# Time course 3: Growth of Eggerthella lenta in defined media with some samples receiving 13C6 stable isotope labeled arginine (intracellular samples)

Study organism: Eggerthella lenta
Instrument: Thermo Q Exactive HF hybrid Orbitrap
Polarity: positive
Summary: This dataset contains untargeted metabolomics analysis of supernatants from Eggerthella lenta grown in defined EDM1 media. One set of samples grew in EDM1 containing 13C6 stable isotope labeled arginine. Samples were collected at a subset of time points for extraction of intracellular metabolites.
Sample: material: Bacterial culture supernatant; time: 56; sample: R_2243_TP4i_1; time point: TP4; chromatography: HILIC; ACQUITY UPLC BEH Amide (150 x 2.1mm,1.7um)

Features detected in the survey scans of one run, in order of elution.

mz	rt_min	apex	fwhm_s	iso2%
139.0503	7.92	4.3e4	14	-
80.9479	7.92	4.3e4	24	-
159.0265	7.92	4.2e4	6	-
77.0389	7.93	6.7e5	4	-
214.1089	7.93	2.9e5	42	-
88.0758	7.93	2.1e5	18	-
198.1768	7.93	1.9e5	4	-
197.1680	7.93	7.2e4	13	-
143.1543	7.94	4.4e4	15	-
196.2215	7.95	5.8e4	23	-
584.3579	7.95	4.4e4	19	-
77.0389	7.96	6.8e5	3	-
75.1000	7.96	4.2e5	4	-
90.0551	7.96	3.6e5	8	-
142.0039	7.96	1.8e5	30	-
97.9689	7.96	1.2e5	19	-
216.0808	7.96	1.1e5	13	-
231.1030	7.96	7.0e4	10	-
236.9064	7.96	4.4e4	9	-
198.1769	7.97	2.2e5	7	-
169.0880	7.97	7.8e4	4	-
92.0370	7.98	2.0e5	20	-
197.1682	7.99	8.3e4	9	-
139.9881	7.99	4.8e4	21	-
172.1335	7.99	4.6e4	15	-
124.0758	7.99	4.3e4	13	-
220.1702	7.99	4.3e4	9	-
220.8915	7.99	4.2e4	4	-
102.1278	8.00	2.1e5	15	-
134.0602	8.00	1.6e5	8	-
132.1045	8.00	5.0e4	11	-
148.1121	8.00	4.6e4	8	-
90.0551	8.02	4.6e5	3	-
189.1236	8.02	1.3e5	3	-
213.2072	8.02	1.1e5	9	-
214.9775	8.02	1.1e5	8	-
132.0769	8.02	6.4e4	4	-
231.1302	8.02	6.1e4	11	-
214.2043	8.02	4.6e4	8	-
214.0706	8.03	3.4e5	16	-
214.1495	8.03	2.6e5	3	-
214.1122	8.03	2.0e5	14	-
214.0638	8.03	1.4e5	13	-
158.0240	8.03	1.2e5	12	-
140.9958	8.03	6.2e4	27	-
218.1534	8.03	5.6e4	45	-
261.1447	8.03	4.3e4	5	-
217.1293	8.03	2.1e5	3	-
214.1190	8.03	1.2e5	7	-
198.1814	8.05	1.7e5	7	-
119.0853	8.06	5.9e4	3	-
60.0446	8.06	3.2e5	7	-
214.1259	8.06	7.6e4	3	-
196.1530	8.06	6.8e4	17	-
199.9754	8.06	4.5e4	10	-
214.1458	8.08	3.1e5	11	-
214.0294	8.08	2.3e5	12	-
150.0585	8.08	1.8e5	36	-
214.0569	8.08	8.6e4	6	-
233.1219	8.09	5.6e4	37	-
159.0267	8.09	4.8e4	18	-
180.9897	8.09	4.2e4	22	-
196.1192	8.10	7.5e4	30	-
78.0422	8.10	6.4e4	8	-
119.0856	8.10	6.2e4	6	-
198.1769	8.11	2.4e5	7	-
124.0871	8.11	1.4e5	27	-
197.1682	8.11	8.2e4	10	-
141.9588	8.12	6.5e5	46	8
142.0864	8.12	2.0e5	88	-
214.1157	8.12	1.3e5	16	-
186.9812	8.12	5.7e4	26	-
287.8890	8.12	4.6e4	12	-
195.1231	8.12	4.4e4	16	-
314.8503	8.12	4.2e4	14	-
92.0370	8.13	1.7e5	13	-
159.9694	8.14	1.3e5	21	-
128.1071	8.16	4.4e4	26	-
77.0389	8.17	6.5e5	7	-
129.1024	8.17	3.4e5	6	-
219.9910	8.17	1.4e5	10	-
305.0703	8.17	1.2e5	7	-
231.1030	8.17	8.3e4	11	-
121.0872	8.17	8.0e4	5	-
199.1307	8.17	7.1e4	3	-
103.0867	8.17	5.1e4	30	-
180.1501	8.17	5.0e4	23	-
562.3446	8.17	4.3e4	13	-
171.1129	8.17	4.2e4	37	-
164.0296	8.18	5.8e5	9	-
241.1005	8.18	4.6e5	4	-
288.1017	8.18	3.5e5	2	-
199.0693	8.18	3.2e5	6	-
189.1234	8.18	2.8e5	2	-
315.0253	8.18	2.6e5	5	-
214.1434	8.18	2.3e5	3	-
122.0813	8.18	2.2e5	7	-
177.0871	8.18	2.1e5	5	-
163.0537	8.18	1.5e5	5	-
146.0273	8.18	1.4e5	5	-
228.1967	8.18	1.4e5	51	-
214.0398	8.18	8.5e4	7	-
152.0475	8.18	7.7e4	59	-
93.0739	8.18	6.7e4	53	-
132.0656	8.18	6.2e4	5	-
293.9441	8.18	5.7e4	8	-
274.2743	8.18	4.2e4	13	-
175.1079	8.19	6.6e5	3	-
412.1018	8.19	3.8e5	4	31
434.0837	8.19	3.5e5	5	33
293.0434	8.19	2.9e5	5	-
112.0870	8.19	2.1e5	5	-
249.0172	8.19	2.0e5	5	-
411.0940	8.19	1.7e5	4	-
456.0659	8.19	1.4e5	5	-
204.9909	8.19	1.4e5	5	-
433.0758	8.19	1.3e5	4	-
138.1141	8.19	1.2e5	6	-
607.0615	8.19	1.2e5	4	-
197.0898	8.19	1.0e5	3	-
158.0212	8.19	9.6e4	5	-
304.0363	8.19	8.2e4	2	-
391.0205	8.19	5.8e4	5	-
95.0604	8.19	5.7e4	6	-
328.1330	8.19	5.2e4	4	-
195.1233	8.19	4.8e4	5	-
84.0445	8.20	3.7e5	4	-
60.0446	8.20	3.0e5	6	-
214.1496	8.20	2.8e5	11	-
196.1806	8.20	1.6e5	9	-
112.0758	8.20	5.2e4	26	-
371.3161	8.20	4.7e4	53	-
196.1837	8.21	6.4e4	10	-
150.1126	8.21	4.7e4	44	-
203.1141	8.22	3.9e5	3	-
182.0816	8.22	7.5e4	5	-
173.0920	8.22	7.2e4	3	-
585.0798	8.22	5.6e4	4	-
175.1193	8.23	1.3e5	4	-
214.1261	8.23	6.7e4	7	-
304.9578	8.23	5.5e4	8	-
115.0868	8.24	6.5e5	7	-
90.0551	8.24	3.9e5	12	-
60.0446	8.24	3.7e5	5	-
95.0492	8.24	2.4e5	17	-
88.0758	8.24	2.0e5	6	-
102.1279	8.24	1.9e5	3	-
129.0660	8.24	1.7e5	3	-
124.0871	8.24	1.4e5	55	-
169.0586	8.24	9.5e4	3	-
197.1682	8.24	8.0e4	13	-
119.0856	8.24	7.4e4	7	-
184.0720	8.24	7.1e4	3	-
158.0926	8.24	6.0e4	3	-
233.1069	8.25	4.4e5	8	-
196.1199	8.25	6.6e4	15	-
148.0429	8.25	5.1e4	3	-
214.0672	8.27	2.3e5	11	-
216.0808	8.27	9.5e4	5	-
263.9549	8.27	5.4e4	4	-
140.1435	8.29	2.5e5	4	-
214.9723	8.29	1.5e5	10	-
196.2182	8.29	4.9e4	4	-
215.0775	8.29	4.2e4	14	-
214.1448	8.30	2.8e5	5	-
100.1122	8.30	1.6e5	28	-
76.0393	8.30	1.4e5	3	-
161.1287	8.30	1.1e5	4	-
241.9720	8.30	1.1e5	7	-
214.0570	8.30	8.5e4	8	-
78.0422	8.31	5.2e4	16	-
132.1045	8.31	5.1e4	6	-
217.1295	8.32	4.5e5	3	-
214.0324	8.32	3.4e5	46	-
76.0394	8.32	3.1e5	3	-
70.0653	8.32	3.0e5	9	-
102.1278	8.32	2.1e5	24	-
105.0449	8.32	1.8e5	49	-
196.1796	8.32	1.6e5	4	-
245.1615	8.32	1.5e5	5	-
197.9466	8.32	1.2e5	4	-
120.0033	8.32	9.1e4	3	-
214.1306	8.32	7.2e4	8	-
214.0472	8.32	6.4e4	3	-
198.1962	8.32	5.9e4	6	-
92.0370	8.33	1.9e5	9	-
157.0974	8.33	1.3e5	4	-
164.1364	8.33	8.6e4	35	-
128.1071	8.33	4.6e4	32	-
247.1290	8.34	1.5e5	3	-
142.9482	8.34	1.0e5	45	-
142.0977	8.34	6.0e4	6	-
138.9955	8.34	5.3e4	20	-
199.9755	8.34	4.5e4	14	-
95.0492	8.36	2.5e5	9	-
198.1770	8.36	2.5e5	14	-
196.1592	8.36	1.9e5	52	-
119.0856	8.36	6.4e4	8	-
157.0838	8.36	5.0e4	9	-
139.9634	8.36	4.6e4	18	-
77.0389	8.37	7.0e5	9	-
196.1615	8.37	2.4e5	7	-
217.1541	8.37	6.2e4	2	-
60.0446	8.37	2.9e5	5	-
216.0809	8.39	1.0e5	6	-
214.1470	8.41	3.1e5	15	-
98.0714	8.41	1.3e5	98	-
97.9689	8.41	1.3e5	25	-
327.0318	8.41	8.8e4	3	-
215.0807	8.41	8.4e4	14	-
200.1917	8.41	7.8e4	50	-
341.0959	8.42	4.7e5	3	-
70.0653	8.42	2.5e5	5	-
196.1789	8.42	2.2e5	13	-
363.0779	8.42	9.7e4	3	-
197.1681	8.42	8.3e4	9	-
231.1302	8.42	6.5e4	3	-
395.0157	8.42	5.5e4	3	-
214.3117	8.42	4.1e4	5	-
101.1074	8.43	2.5e5	18	-
92.0370	8.43	2.0e5	26	-
223.9881	8.43	8.8e4	51	-
231.1029	8.43	7.4e4	29	-
214.1329	8.43	6.5e4	7	-
195.1231	8.43	5.3e4	13	-
78.0422	8.43	5.0e4	3	-
304.8942	8.44	5.8e4	9	-
119.0855	8.44	5.5e4	3	-
180.9897	8.44	4.4e4	18	-
213.2075	8.45	1.1e5	7	-
214.9775	8.45	1.0e5	10	-
177.1677	8.45	5.4e4	3	-
200.0744	8.45	4.6e4	20	-
130.1592	8.47	6.8e4	67	-
159.1211	8.47	6.4e4	54	-
118.0692	8.47	5.5e4	4	-
164.9301	8.47	5.0e4	13	-
277.9105	8.47	4.9e4	15	-
195.1230	8.47	4.5e4	11	-
228.2323	8.47	4.3e4	18	-
173.1649	8.47	4.2e4	3	-
77.0389	8.48	7.2e5	9	-
184.9854	8.48	1.3e5	22	-
107.9669	8.48	7.6e4	14	-
90.9767	8.48	7.5e4	14	-
89.0597	8.48	6.9e4	39	-
119.0856	8.48	6.4e4	3	-
60.0558	8.48	6.4e4	59	-
494.8128	8.48	5.6e4	17	-
159.0267	8.48	5.3e4	21	-
139.9880	8.48	5.1e4	11	-
132.1044	8.48	4.5e4	4	-
158.0347	8.48	4.5e4	6	-
215.1509	8.48	4.1e4	46	-
166.0534	8.49	3.4e5	4	-
214.2045	8.49	5.1e4	26	-
70.0653	8.50	2.6e5	14	-
220.1704	8.50	5.0e4	42	-
219.1220	8.52	1.7e5	2	-
188.0350	8.52	7.6e4	5	-
161.0923	8.52	4.8e4	4	-
213.8681	8.52	4.1e4	5	-
214.0704	8.53	3.9e5	10	-
315.1277	8.53	3.6e5	2	-
347.0652	8.53	2.1e5	3	-
242.0227	8.53	1.9e5	4	-
148.0739	8.53	1.8e5	6	-
175.1192	8.53	1.1e5	3	-
293.1460	8.53	8.3e4	2	-
131.0471	8.53	4.7e4	6	-
537.0980	8.53	4.6e4	2	-
178.0354	8.53	4.2e4	11	-
191.0407	8.54	4.0e5	5	-
185.0327	8.54	3.0e5	6	-
151.0479	8.54	2.4e5	6	-
198.1768	8.54	2.0e5	4	-
369.0471	8.54	1.5e5	3	-
152.0319	8.54	1.5e5	6	-
213.2130	8.54	1.4e5	15	-
337.1098	8.54	1.3e5	3	-
268.9831	8.54	1.1e5	4	-
198.1237	8.54	6.8e4	13	-
359.0918	8.54	5.8e4	3	-
78.0420	8.54	4.3e4	3	-
203.1396	8.57	1.8e5	3	-
214.0636	8.57	9.8e4	13	-
306.0387	8.57	9.5e4	2	-
328.0206	8.57	7.3e4	3	-
192.1018	8.57	6.0e4	13	-
231.1699	8.57	4.8e4	3	-
147.0888	8.57	4.5e4	5	-
77.0389	8.58	6.3e5	4	-
214.0321	8.58	3.6e5	34	-
251.1754	8.58	3.1e5	4	-
101.0711	8.58	2.9e5	7	-
258.1104	8.58	2.1e5	3	-
263.1238	8.58	1.7e5	3	-
122.0813	8.58	1.5e5	7	-
214.0533	8.58	9.0e4	7	-
147.0436	8.58	8.2e4	5	-
214.1229	8.58	7.8e4	13	-
214.1292	8.58	7.7e4	9	-
196.1189	8.58	6.4e4	16	-
133.0973	8.58	6.0e4	4	-
394.0374	8.58	5.5e4	5	-
218.0911	8.58	5.2e4	58	-
110.0602	8.58	4.6e4	13	-
171.0766	8.58	4.2e4	6	-
121.0875	8.59	2.1e5	4	-
346.0096	8.59	1.9e5	6	-
264.0046	8.59	1.0e5	5	-
392.0367	8.59	9.4e4	4	-
372.0552	8.59	8.3e4	4	-
233.1066	8.59	8.2e4	5	-
319.1322	8.59	6.5e4	2	-
106.0300	8.59	6.0e4	4	-
391.0288	8.59	5.9e4	4	-
106.0710	8.59	4.5e4	2	-
128.0320	8.60	7.5e5	4	-
107.0533	8.60	6.0e5	4	-
265.0121	8.60	4.3e5	4	-
286.9938	8.60	2.7e5	5	-
106.0539	8.60	1.7e5	2	-
176.1034	8.60	1.5e5	4	-
181.1201	8.60	1.5e5	4	-
182.1234	8.60	1.4e5	4	-
83.0604	8.60	1.3e5	13	-
108.0542	8.60	1.1e5	4	-
370.0546	8.60	1.0e5	4	-
156.0769	8.60	1.0e5	4	-
223.0752	8.60	7.4e4	2	-
451.0524	8.60	6.9e4	4	-
529.0166	8.60	5.9e4	3	-
556.0950	8.60	5.5e4	2	-
473.0345	8.60	4.9e4	3	-
138.1141	8.61	2.0e5	6	-
106.0524	8.61	2.0e5	4	-
158.0239	8.61	1.2e5	7	-
273.1558	8.61	1.0e5	2	-
106.0458	8.61	9.4e4	4	-
384.0357	8.61	8.5e4	4	-
165.0966	8.61	6.7e4	2	-
203.1024	8.61	6.3e4	6	-
120.1035	8.62	3.6e5	39	-
75.0999	8.62	3.3e5	24	-
100.1121	8.62	1.8e5	42	-
190.1185	8.62	1.7e5	5	-
414.0187	8.62	7.7e4	5	-
200.9963	8.62	7.4e4	8	-
199.0696	8.62	6.7e4	6	-
139.0504	8.62	5.2e4	35	-
550.9985	8.62	4.9e4	4	-
606.3703	8.62	4.5e4	36	-
150.0139	8.63	3.2e5	7	-
205.9747	8.63	1.7e5	7	-
142.9482	8.63	8.6e4	8	-
279.9279	8.63	8.2e4	6	-
277.0384	8.63	7.1e4	5	-
257.9466	8.63	6.2e4	6	-
364.9373	8.63	5.9e4	5	-
250.1777	8.63	5.5e4	6	-
165.0637	8.63	4.8e4	8	-
196.1522	8.63	4.7e4	8	-
274.2743	8.63	4.1e4	19	-
288.9942	8.63	4.1e4	4	-
95.0492	8.64	2.6e5	14	-
195.1230	8.64	5.0e4	11	-
214.2029	8.64	4.2e4	3	-
214.1494	8.65	2.7e5	15	-
227.9568	8.65	1.3e5	4	-
199.0824	8.65	9.2e4	7	-
197.1678	8.65	8.1e4	12	-
197.1685	8.65	6.6e4	9	-
233.1219	8.65	5.5e4	14	-
196.1866	8.65	5.4e4	5	-
196.1799	8.66	1.8e5	20	-
215.1032	8.66	1.1e5	12	-
214.1189	8.66	8.2e4	6	-
196.1837	8.66	8.0e4	21	-
214.9776	8.66	7.5e4	8	-
158.0343	8.66	4.6e4	6	-
74.1000	8.66	4.2e4	14	-
126.0551	8.66	4.1e4	20	-
214.0292	8.67	2.3e5	4	-
136.0217	8.67	5.1e4	62	-
74.0984	8.68	1.1e5	8	-
198.1961	8.68	7.2e4	4	-
255.1709	8.69	1.4e5	5	-
155.1229	8.69	5.6e4	3	-
102.0550	8.70	5.3e5	3	-
192.0243	8.70	3.5e5	3	-
349.0331	8.70	2.9e5	2	-
371.0152	8.70	2.4e5	2	-
243.0062	8.70	1.2e5	3	-
138.1142	8.70	9.2e4	3	-
204.1049	8.70	7.9e4	4	-
196.1526	8.70	6.7e4	6	-
60.0446	8.71	3.5e5	13	-
214.0705	8.71	3.0e5	17	-
182.1234	8.71	2.7e5	3	-
